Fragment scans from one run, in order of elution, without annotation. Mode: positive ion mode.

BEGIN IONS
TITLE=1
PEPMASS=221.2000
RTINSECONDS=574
99.0695 86
107.1384 11
133.1764 48
137.1060 70
138.0691 29
139.0580 17
161.1568 99
161.8687 11
164.1298 26
165.1792 134
165.8848 14
175.1685 108
179.1754 122
193.1987 79
193.8360 11
203.2108 999
203.8697 104
END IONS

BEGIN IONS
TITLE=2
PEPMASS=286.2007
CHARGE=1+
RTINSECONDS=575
149.1454 36
163.0132 16
186.1559 44
188.1054 16
200.2554 13
213.2289 17
228.2736 10
230.1215 41
230.7762 16
239.1264 13
240.2301 34
248.2068 19
249.2856 13
251.2733 34
256.2588 11
258.2201 26
268.2945 302
269.2544 999
270.1831 18
END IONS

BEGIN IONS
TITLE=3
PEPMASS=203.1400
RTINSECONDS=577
71.0559 17
95.9248 40
131.1478 70
133.1182 450
137.1831 88
139.1817 161
143.0599 611
145.1246 285
145.9195 37
147.0806 999
155.2009 46
157.1516 90
159.1676 106
161.1813 841
162.1082 107
162.9814 41
168.8584 20
175.1535 884
175.9281 40
188.2202 48
END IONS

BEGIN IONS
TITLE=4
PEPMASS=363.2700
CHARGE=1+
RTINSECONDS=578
98.0964 9
123.1168 6
140.1068 88
149.0595 7
163.1116 23
207.1351 8
208.1430 12
209.1506 412
221.1507 16
233.1506 23
235.1661 22
249.1820 10
289.2135 15
291.2290 102
292.1867 19
303.2291 48
346.2705 5
348.2502 24
363.2736 999
END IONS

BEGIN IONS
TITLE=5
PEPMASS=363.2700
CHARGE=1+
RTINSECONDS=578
140.1667 42
149.1028 46
163.1888 103
207.1954 20
208.2403 17
209.2267 999
209.9445 89
233.2473 19
241.2098 27
247.2352 69
249.2898 30
275.3297 21
278.2946 31
289.3235 92
292.3172 29
293.2831 53
303.3693 572
307.2928 111
317.2549 63
318.2968 22
319.3629 28
331.3724 48
334.3849 20
335.3975 32
344.3662 56
345.3765 524
346.3713 191
348.3945 208
END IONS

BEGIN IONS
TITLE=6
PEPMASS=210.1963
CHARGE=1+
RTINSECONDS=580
138.1569 999
153.2009 186
154.1650 21
175.2067 50
182.1375 11
192.1921 283
193.1801 31
END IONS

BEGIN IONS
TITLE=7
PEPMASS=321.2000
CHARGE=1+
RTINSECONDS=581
123.1081 18
149.1884 15
154.1971 39
183.2379 10
195.2327 13
222.2553 19
233.2881 10
245.2508 999
246.0686 59
247.2825 19
261.3051 13
275.3153 23
277.2886 14
285.2283 65
289.2837 52
291.3363 115
293.2876 13
303.3400 417
304.1954 27
END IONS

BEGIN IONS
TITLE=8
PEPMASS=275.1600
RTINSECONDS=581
125.1609 39
149.0889 166
153.1228 999
153.9246 50
159.2073 18
165.1826 11
173.1629 15
177.1259 44
187.1629 36
191.2196 28
199.2423 14
202.1425 13
215.2211 112
219.1810 176
229.2196 122
230.1743 19
233.2126 69
239.2815 52
243.2632 20
247.3116 110
257.2769 627
258.1497 42
END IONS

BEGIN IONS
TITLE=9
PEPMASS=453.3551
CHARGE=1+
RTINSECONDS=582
199.2039 17
217.2550 16
379.4508 12
406.4788 19
408.4732 999
409.2092 69
421.3833 20
425.4850 23
435.5023 144
436.4936 27
438.5036 12
END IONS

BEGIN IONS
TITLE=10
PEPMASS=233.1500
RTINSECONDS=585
113.0888 11
123.1320 55
127.1581 32
135.1165 87
149.0779 999
160.0626 11
162.2051 11
171.1861 14
175.1777 165
176.1379 27
177.1236 237
187.2184 105
189.1567 246
190.0871 30
191.2342 231
197.1663 27
203.1808 11
204.2318 32
205.1765 387
215.2303 698
216.2748 42
END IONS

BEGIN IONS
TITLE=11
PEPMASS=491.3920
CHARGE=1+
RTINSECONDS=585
98.0963 23
102.1276 172
103.1308 36
116.1068 22
140.1066 255
140.1425 22
198.1487 11
226.1292 247
252.1450 19
266.1605 15
308.2077 25
309.1657 11
338.2543 180
365.2279 16
379.2447 13
380.2521 999
END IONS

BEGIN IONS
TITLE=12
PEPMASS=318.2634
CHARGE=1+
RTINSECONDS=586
122.1176 37
123.1346 53
141.1324 56
149.0923 114
162.1123 38
169.2041 59
202.2330 36
203.1620 46
204.1101 89
210.2183 97
213.9253 40
216.2164 54
220.2814 55
222.2576 60
234.2849 43
241.2511 37
242.2514 32
257.1883 43
260.3222 112
262.2333 149
282.2906 117
286.3012 168
289.2738 37
290.3586 95
295.3564 37
299.3062 69
300.3076 999
301.3376 456
END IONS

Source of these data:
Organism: Homo sapiens
Instrument: LTQ Orbitrap Velos
Treatment: mock infection
Method: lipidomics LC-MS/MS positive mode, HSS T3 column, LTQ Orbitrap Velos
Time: 12 h
Material: primary human airway epithelial cells
Data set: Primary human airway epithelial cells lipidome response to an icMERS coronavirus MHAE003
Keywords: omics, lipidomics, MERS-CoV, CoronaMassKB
